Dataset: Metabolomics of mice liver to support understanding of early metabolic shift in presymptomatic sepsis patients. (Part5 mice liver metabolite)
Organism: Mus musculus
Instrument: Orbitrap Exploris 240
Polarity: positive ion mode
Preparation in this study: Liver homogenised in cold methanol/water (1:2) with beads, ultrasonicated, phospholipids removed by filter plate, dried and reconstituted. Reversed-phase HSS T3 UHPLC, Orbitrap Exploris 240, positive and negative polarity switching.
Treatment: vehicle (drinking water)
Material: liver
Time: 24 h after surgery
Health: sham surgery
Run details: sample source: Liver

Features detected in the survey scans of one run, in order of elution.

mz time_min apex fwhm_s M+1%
183.102 6.34 3.1e5 6 -
172.133 6.34 2.4e5 5 -
199.144 6.34 2.2e5 4 -
878.808 6.34 1.9e5 4 -
558.615 6.34 1.8e5 3 -
464.196 6.36 1.2e6 3 -
696.373 6.36 1.1e6 3 120
573.813 6.36 1.1e6 3 61
678.339 6.36 9.2e5 3 64
659.385 6.36 8.8e5 3 -
467.734 6.36 8.7e5 3 56
452.255 6.36 8.3e5 3 57
292.129 6.36 7.3e5 3 -
321.192 6.36 6.1e5 3 -
731.393 6.36 6.0e5 3 127
407.767 6.36 5.9e5 2 -
439.923 6.36 4.8e5 3 -
452.562 6.36 4.2e5 3 -
187.108 6.36 3.7e5 3 -
837.958 6.36 3.2e5 3 -
460.241 6.36 3.0e5 3 -
653.354 6.36 2.9e5 3 107
912.480 6.36 2.7e5 3 -
548.797 6.36 2.6e5 4 -
252.166 6.36 2.2e5 3 -
418.265 6.36 2.1e5 3 -
401.239 6.36 2.0e5 3 -
538.283 6.36 1.8e5 5 -
551.973 6.36 1.8e5 3 -
436.237 6.37 1.6e6 3 46
441.264 6.37 1.6e6 3 50
537.327 6.37 1.4e6 3 52
327.201 6.37 1.3e6 3 -
836.117 6.37 1.2e6 3 127
606.323 6.37 6.9e5 3 -
472.806 6.37 6.2e5 3 58
638.592 6.37 5.4e5 3 -
631.094 6.37 4.6e5 3 -
726.894 6.37 4.5e5 3 77
364.700 6.37 4.4e5 3 -
502.273 6.37 4.4e5 3 -
638.844 6.37 4.1e5 3 -
489.947 6.37 3.5e5 3 95
631.345 6.37 3.3e5 2 -
503.325 6.37 3.2e5 3 -
492.289 6.37 3.0e5 3 -
351.219 6.37 3.0e5 3 -
830.095 6.37 2.5e5 3 -
656.351 6.37 2.3e5 3 -
707.894 6.37 2.3e5 3 70
395.726 6.37 2.2e5 3 -
590.668 6.37 2.1e5 3 -
638.344 6.37 2.1e5 3 -
472.264 6.37 2.0e5 3 -
393.213 6.37 1.9e5 3 -
565.304 6.38 1.3e6 3 88
691.352 6.38 1.1e6 3 -
329.150 6.38 9.6e5 3 -
272.186 6.38 9.5e5 3 -
333.156 6.38 8.8e5 3 -
645.349 6.38 7.5e5 3 -
261.144 6.38 6.9e5 3 -
507.267 6.38 6.2e5 3 47
617.388 6.38 6.1e5 3 43
608.338 6.38 5.2e5 3 68
645.099 6.38 5.1e5 2 113
422.269 6.38 5.0e5 3 -
522.291 6.38 4.6e5 3 114
319.140 6.38 4.4e5 3 -
617.137 6.38 4.4e5 3 109
188.152 6.38 4.1e5 3 -
287.137 6.38 4.0e5 3 -
253.164 6.38 3.7e5 3 -
389.559 6.38 3.4e5 3 63
645.850 6.38 2.7e5 3 -
583.835 6.38 2.3e5 3 -
386.737 6.38 2.3e5 3 -
595.341 6.38 2.0e5 3 -
879.478 6.38 1.8e5 5 -
505.257 6.39 1.6e6 3 95
516.319 6.39 7.4e5 3 86
810.491 6.39 5.9e5 3 76
634.315 6.39 5.4e5 3 99
431.912 6.39 4.9e5 3 70
632.304 6.39 4.6e5 3 -
397.256 6.39 3.9e5 3 -
537.256 6.39 3.6e5 3 -
531.802 6.39 1.9e5 5 -
555.812 6.39 1.7e5 3 -
576.826 6.40 9.6e5 3 83
379.221 6.40 9.2e5 3 -
756.082 6.40 7.5e5 3 123
384.887 6.40 7.1e5 3 58
591.326 6.40 6.3e5 3 -
672.543 6.40 6.0e5 3 93
784.941 6.40 4.6e5 3 -
647.364 6.40 4.5e5 3 -
784.690 6.40 4.1e5 3 -
628.154 6.40 3.4e5 3 -
567.314 6.40 3.3e5 3 -
627.953 6.40 3.2e5 3 -
729.881 6.40 2.5e5 3 74
784.439 6.40 2.4e5 3 -
627.752 6.40 1.9e5 3 -
785.191 6.40 1.8e5 3 -
421.281 6.40 1.8e5 3 -
786.845 6.41 7.0e5 3 -
786.644 6.41 6.2e5 3 -
620.891 6.41 5.9e5 3 -
672.711 6.41 5.4e5 3 -
787.045 6.41 4.6e5 3 -
621.142 6.41 4.4e5 3 -
807.051 6.41 4.2e5 3 -
786.443 6.41 3.8e5 2 -
807.254 6.41 3.5e5 3 -
720.889 6.41 3.4e5 3 -
806.850 6.41 3.3e5 3 -
261.127 6.41 3.0e5 4 -
627.656 6.41 2.8e5 3 95
787.246 6.41 2.7e5 3 -
807.456 6.41 2.7e5 3 -
672.375 6.41 2.4e5 3 -
782.142 6.41 2.0e5 3 -
649.341 6.42 1.5e6 3 63
402.233 6.42 7.0e5 3 -
366.202 6.42 4.5e5 5 -
532.280 6.42 4.3e5 3 98
741.920 6.42 3.3e5 3 -
328.127 6.42 2.8e5 3 -
581.833 6.42 2.6e5 3 -
513.278 6.42 1.9e5 5 -
279.136 6.42 1.8e5 3 -
482.764 6.43 1.6e6 3 49
524.598 6.43 1.2e6 4 75
691.864 6.43 9.0e5 3 74
742.422 6.43 7.5e5 3 -
525.635 6.43 7.5e5 3 94
703.128 6.43 7.0e5 3 -
703.379 6.43 6.4e5 3 -
361.714 6.43 5.3e5 3 -
428.736 6.43 5.3e5 3 -
539.256 6.43 3.9e5 3 -
722.421 6.43 3.9e5 3 -
474.511 6.43 3.6e5 3 -
834.484 6.43 3.5e5 3 -
786.394 6.43 3.4e5 5 110
461.579 6.43 2.8e5 3 -
739.007 6.43 2.2e5 3 -
559.649 6.43 2.1e5 3 -
632.011 6.45 1.3e6 3 106
701.912 6.45 8.9e5 3 79
613.331 6.45 8.7e5 4 64
564.343 6.45 7.2e5 4 101
780.947 6.45 6.6e5 3 97
324.189 6.45 6.6e5 5 -
491.254 6.45 5.8e5 3 39
686.390 6.45 5.4e5 3 67
180.066 6.45 5.2e5 3 -
371.714 6.45 4.8e5 3 -
672.010 6.45 4.7e5 3 120
642.665 6.45 4.4e5 3 -
474.260 6.45 3.2e5 3 61
712.904 6.45 2.9e5 3 -
704.688 6.45 2.9e5 3 -
684.377 6.45 2.9e5 3 -
778.931 6.45 2.8e5 3 -
705.356 6.45 2.3e5 3 -
641.003 6.45 1.9e5 3 -
281.150 6.46 1.1e6 3 -
724.380 6.46 9.6e5 3 -
354.200 6.46 9.4e5 3 -
216.123 6.46 8.2e5 3 -
202.107 6.46 7.4e5 3 -
795.444 6.46 5.4e5 3 -
724.129 6.46 5.3e5 3 129
272.089 6.46 5.2e5 3 -
390.202 6.46 5.1e5 3 -
529.269 6.46 4.3e5 3 92
744.660 6.46 4.1e5 3 -
595.930 6.46 3.8e5 3 -
557.322 6.46 3.7e5 3 -
724.881 6.46 3.2e5 3 -
775.217 6.46 3.1e5 3 -
423.509 6.46 2.9e5 3 -
507.227 6.46 2.9e5 3 -
423.759 6.46 2.6e5 3 -
744.408 6.46 2.5e5 3 -
202.180 6.46 2.4e5 3 -
678.110 6.47 1.6e6 5 51
733.902 6.47 1.3e6 3 69
701.044 6.47 1.1e6 3 120
706.385 6.47 1.0e6 3 72
215.139 6.47 6.3e5 3 -
347.171 6.47 4.3e5 3 -
421.256 6.47 4.1e5 3 -
564.302 6.47 3.9e5 3 -
316.223 6.47 3.7e5 3 -
904.143 6.47 3.3e5 3 -
639.317 6.47 2.9e5 3 -
687.376 6.47 2.5e5 3 -
810.415 6.47 2.0e5 3 -
249.127 6.48 1.6e6 3 -
784.083 6.48 1.6e6 3 126
658.360 6.48 1.4e6 3 70
588.565 6.48 1.2e6 3 -
677.859 6.48 1.2e6 3 132
298.116 6.48 1.1e6 3 15
588.314 6.48 9.9e5 3 74
259.108 6.48 9.7e5 3 -
267.168 6.48 8.5e5 3 -
359.229 6.48 7.6e5 3 -
567.290 6.48 7.4e5 3 85
86.096 6.48 6.9e5 3 -
545.336 6.48 6.1e5 3 87
371.228 6.48 5.6e5 3 -
711.400 6.48 5.5e5 3 -
595.999 6.48 4.1e5 3 64
695.868 6.48 4.1e5 3 -
727.884 6.48 4.0e5 3 -
583.378 6.48 3.1e5 5 -
728.562 6.48 2.9e5 3 -
504.259 6.48 2.5e5 3 -
727.634 6.48 2.2e5 3 -
536.299 6.49 1.3e6 3 56
117.070 6.49 8.3e5 5 -
827.922 6.49 6.1e5 3 -
205.083 6.49 5.6e5 3 -
554.644 6.49 4.9e5 3 -
754.891 6.49 4.8e5 3 112
573.817 6.49 3.9e5 3 -
710.373 6.49 3.0e5 3 -
827.105 6.49 2.9e5 3 -
377.184 6.49 2.7e5 3 -
695.396 6.49 2.7e5 5 -
633.818 6.49 2.1e5 3 57
766.398 6.49 2.1e5 3 -
709.870 6.49 1.8e5 3 -
285.124 6.50 1.9e6 3 -
508.612 6.50 1.6e6 3 75
625.843 6.50 1.6e6 3 63
530.320 6.50 1.4e6 3 57
478.319 6.50 1.3e6 3 51
492.279 6.50 1.3e6 3 -
472.324 6.50 1.3e6 3 -
104.053 6.50 1.1e6 3 -
773.405 6.50 1.0e6 2 78
417.565 6.50 9.9e5 3 47
420.005 6.50 9.1e5 3 -
420.256 6.50 8.7e5 3 -
385.714 6.50 7.2e5 3 50
373.281 6.50 4.5e5 3 -
621.374 6.50 4.3e5 2 -
723.373 6.50 4.1e5 5 58
691.390 6.50 3.7e5 3 -
831.459 6.50 3.4e5 3 -
611.314 6.50 3.4e5 3 -
691.557 6.50 2.9e5 3 -
753.065 6.50 2.6e5 3 92
489.282 6.50 2.0e5 3 -
492.818 6.51 1.0e6 3 -
317.147 6.51 7.9e5 3 -
586.830 6.51 4.9e5 4 -
726.764 6.51 4.5e5 3 153
616.330 6.51 4.4e5 3 -
822.775 6.51 4.2e5 3 124
750.778 6.51 4.1e5 3 -
609.372 6.51 4.1e5 3 -
676.385 6.51 3.7e5 5 -
703.342 6.51 3.4e5 3 -
782.399 6.51 2.8e5 6 -
565.297 6.51 2.7e5 3 -
545.576 6.51 2.5e5 3 -
196.096 6.51 2.0e5 5 -
600.670 6.51 1.9e5 3 -
652.063 6.51 1.8e5 3 -
309.145 6.52 1.6e6 3 -
387.260 6.52 1.5e6 5 -
787.955 6.52 1.3e6 3 95
789.938 6.52 1.0e6 3 82
626.811 6.52 6.7e5 3 63
166.086 6.52 6.6e5 3 -
174.149 6.52 6.5e5 3 -
401.287 6.52 6.4e5 3 -
666.390 6.52 5.9e5 3 -
72.081 6.52 5.3e5 3 -
446.259 6.52 4.7e5 3 -
603.335 6.52 4.4e5 3 -
577.309 6.52 4.1e5 4 -
769.798 6.52 3.9e5 3 108
409.242 6.52 3.4e5 5 -
693.706 6.52 2.8e5 3 -
581.815 6.52 2.6e5 3 -
579.286 6.52 2.5e5 3 -
130.086 6.52 2.1e5 8 -
711.891 6.53 1.4e6 3 72
484.275 6.53 7.9e5 3 73
579.980 6.53 6.8e5 3 91
386.719 6.53 5.8e5 4 -
725.909 6.53 5.3e5 3 88
565.856 6.53 4.8e5 2 -
636.357 6.53 4.6e5 3 86
366.202 6.53 4.2e5 3 -
673.358 6.53 4.1e5 3 64
572.296 6.53 3.6e5 3 -
850.178 6.53 3.6e5 3 -
391.223 6.53 3.5e5 2 -
705.635 6.53 3.0e5 3 -
713.704 6.53 2.9e5 3 -
705.887 6.53 2.7e5 3 -
687.729 6.53 2.7e5 3 -
475.263 6.53 2.1e5 5 -
869.472 6.53 2.0e5 4 -
491.250 6.54 1.4e6 3 -
702.372 6.54 7.1e5 3 -
572.864 6.54 6.0e5 3 -
765.385 6.54 5.7e5 3 -
765.186 6.54 5.0e5 3 -
765.586 6.54 4.9e5 3 -
681.613 6.54 4.5e5 3 -
682.380 6.54 3.9e5 4 62
665.016 6.54 3.8e5 5 102
360.213 6.54 3.7e5 3 -
622.856 6.54 3.5e5 3 -
765.787 6.54 3.3e5 3 -
787.913 6.54 3.2e5 3 79
638.387 6.54 3.1e5 3 -
501.246 6.54 2.8e5 5 -
671.381 6.54 2.6e5 3 -
463.759 6.55 1.3e6 3 57
485.327 6.55 1.3e6 3 -
688.403 6.55 5.3e5 3 83
421.212 6.55 5.0e5 3 -
503.325 6.55 4.8e5 3 -
690.131 6.55 4.6e5 3 -
630.033 6.55 4.1e5 3 -
372.202 6.55 3.8e5 3 -
852.133 6.55 3.3e5 3 -
771.409 6.55 2.9e5 3 -
794.424 6.55 2.9e5 5 -
252.166 6.55 2.8e5 3 -
704.714 6.55 2.8e5 3 113
689.881 6.55 2.7e5 3 -
639.351 6.55 2.7e5 4 -
529.617 6.55 2.7e5 3 99
694.621 6.55 2.6e5 3 -
867.689 6.57 1.3e6 3 -
867.438 6.57 1.1e6 3 67
478.272 6.57 1.0e6 3 55
651.917 6.57 6.7e5 3 74
434.947 6.57 6.4e5 3 -
867.188 6.57 4.3e5 3 -
575.323 6.57 4.0e5 3 77
764.458 6.57 4.0e5 3 98
334.178 6.57 3.2e5 5 -
573.846 6.57 2.7e5 3 -
656.349 6.58 1.9e6 3 79
260.160 6.58 9.8e5 3 -
273.121 6.58 8.2e5 3 -
775.407 6.58 8.0e5 3 114
566.297 6.58 6.8e5 3 81
282.142 6.58 6.1e5 3 -
132.102 6.58 4.8e5 3 -
438.725 6.58 4.6e5 3 -
332.218 6.58 3.5e5 3 -
120.081 6.58 3.4e5 3 -
781.405 6.58 3.4e5 3 81
694.720 6.58 2.6e5 3 123
489.774 6.58 2.5e5 3 -
223.154 6.58 2.4e5 5 -
786.916 6.58 2.2e5 3 -
472.325 6.59 1.2e6 3 -
688.695 6.59 6.6e5 3 95
371.235 6.59 5.8e5 3 -
769.423 6.59 5.3e5 2 -
713.386 6.59 5.2e5 3 115
542.799 6.59 5.2e5 3 -
535.540 6.59 5.0e5 3 -
766.440 6.59 4.4e5 3 -
780.413 6.59 4.4e5 3 -
535.790 6.59 4.2e5 3 -
377.185 6.59 3.8e5 3 -
553.839 6.59 3.6e5 3 -
318.203 6.59 2.1e5 3 -
797.400 6.60 1.2e6 3 -
846.468 6.60 1.1e6 3 85
302.207 6.60 9.5e5 3 -
796.599 6.60 8.8e5 3 72
664.334 6.60 8.2e5 3 -
644.909 6.60 7.6e5 3 73
346.234 6.60 7.2e5 3 -
514.371 6.60 7.1e5 3 -
699.418 6.60 6.9e5 3 70
612.041 6.60 6.9e5 3 125
616.341 6.60 4.8e5 3 -
647.826 6.60 4.8e5 3 64
368.216 6.60 4.8e5 3 -
324.190 6.60 4.7e5 3 -
709.046 6.60 4.4e5 3 156
664.667 6.60 4.3e5 3 -
542.348 6.60 4.2e5 3 -
